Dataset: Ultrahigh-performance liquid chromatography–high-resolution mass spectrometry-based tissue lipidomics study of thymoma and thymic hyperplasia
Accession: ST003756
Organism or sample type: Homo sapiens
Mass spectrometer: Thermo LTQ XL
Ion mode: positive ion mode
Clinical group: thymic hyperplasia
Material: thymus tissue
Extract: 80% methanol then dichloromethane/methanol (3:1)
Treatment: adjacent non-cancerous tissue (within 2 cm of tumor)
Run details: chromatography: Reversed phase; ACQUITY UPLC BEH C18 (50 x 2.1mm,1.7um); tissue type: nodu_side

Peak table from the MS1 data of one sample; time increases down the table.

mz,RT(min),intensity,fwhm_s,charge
628.601,14.36,3.6e3,10,-
632.632,14.37,3.1e4,7,1
544.455,14.37,2.4e4,42,-
857.628,14.37,2.1e4,8,1
946.715,14.37,1.5e4,7,1
628.548,14.37,9.9e3,32,1
657.583,14.37,8.2e3,11,-
788.702,14.37,7.6e3,10,1
576.567,14.37,4.0e3,5,-
196.919,14.37,3.9e3,8,-
675.637,14.37,3.6e3,7,-
866.658,14.37,3.6e3,5,-
991.608,14.37,3.4e3,8,1
808.663,14.37,3.3e3,13,-
633.610,14.37,3.0e3,34,-
691.669,14.39,3.8e4,7,1
819.690,14.39,4.2e3,8,-
425.361,14.39,3.0e3,41,-
839.696,14.41,1.8e4,8,1
198.739,14.41,5.2e3,16,-
782.646,14.41,4.4e3,7,1
946.767,14.41,4.0e3,55,1
794.944,14.41,3.4e3,8,-
800.658,14.43,3.5e4,8,1
682.596,14.43,2.9e4,8,1
654.564,14.43,1.3e4,13,1
494.564,14.43,8.3e3,24,-
868.674,14.43,2.9e3,19,-
620.596,14.44,5.6e4,7,1
665.653,14.44,1.5e4,8,1
664.585,14.44,9.2e3,9,-
692.616,14.44,8.8e3,6,1
504.511,14.44,6.1e3,10,-
614.595,14.44,4.1e3,28,-
628.584,14.44,3.3e3,9,-
632.606,14.46,5.9e3,34,-
686.553,14.46,4.5e3,39,-
545.458,14.48,7.9e3,41,-
609.626,14.48,5.2e3,20,-
780.668,14.48,4.8e3,23,1
818.682,14.48,3.2e3,12,-
794.934,14.48,3.0e3,13,-
224.956,14.48,2.9e3,19,-
698.253,14.50,3.8e4,11,1
470.418,14.50,7.1e3,41,1
654.600,14.50,3.1e3,16,-
572.486,14.51,1.4e4,48,-
658.621,14.51,6.3e3,40,-
530.527,14.51,2.8e3,10,-
250.956,14.53,5.8e4,366,-
800.612,14.53,1.1e4,8,1
601.520,14.53,3.2e3,40,-
810.679,14.55,4.4e4,8,1
660.638,14.55,2.2e4,48,-
777.778,14.55,6.8e3,12,1
626.569,14.55,3.9e3,35,-
855.737,14.55,3.1e3,5,-
957.792,14.55,3.1e3,27,-
522.595,14.57,2.1e4,30,1
774.598,14.57,1.4e4,9,1
806.683,14.57,4.0e3,18,1
954.773,14.57,3.7e3,27,1
146.173,14.57,3.4e3,115,-
1069.849,14.57,3.3e3,8,1
116.081,14.57,3.2e3,27,-
736.644,14.57,3.1e3,4,-
659.625,14.57,3.0e3,27,-
842.704,14.57,2.9e3,4,-
734.627,14.59,5.8e4,5,1
706.596,14.59,1.8e4,7,1
824.613,14.59,3.7e3,5,-
634.623,14.59,3.5e3,26,-
540.533,14.59,3.0e3,36,-
725.673,14.60,7.3e3,10,1
767.655,14.60,4.9e3,17,-
719.599,14.60,4.6e3,35,-
784.665,14.62,5.3e4,6,1
768.669,14.62,6.2e3,20,1
638.653,14.62,6.0e3,6,-
573.489,14.62,5.4e3,30,-
760.642,14.62,4.3e3,8,1
740.637,14.62,4.2e3,28,-
752.637,14.62,3.4e3,55,-
642.564,14.62,3.4e3,30,-
829.716,14.62,3.2e3,8,-
806.644,14.62,2.9e3,7,-
1056.272,14.62,2.8e3,9,1
815.699,14.64,4.8e4,6,1
794.685,14.64,2.3e4,13,-
592.600,14.64,4.2e3,7,-
593.594,14.64,4.0e3,13,-
796.690,14.64,3.8e3,11,-
759.226,14.68,4.1e3,9,-
803.793,14.68,3.1e3,13,-
789.683,14.69,5.0e4,8,1
766.652,14.69,9.6e3,18,-
198.733,14.69,6.3e3,8,-
836.198,14.69,4.7e3,5,-
128.070,14.69,3.9e3,165,-
883.248,14.71,2.9e4,7,1
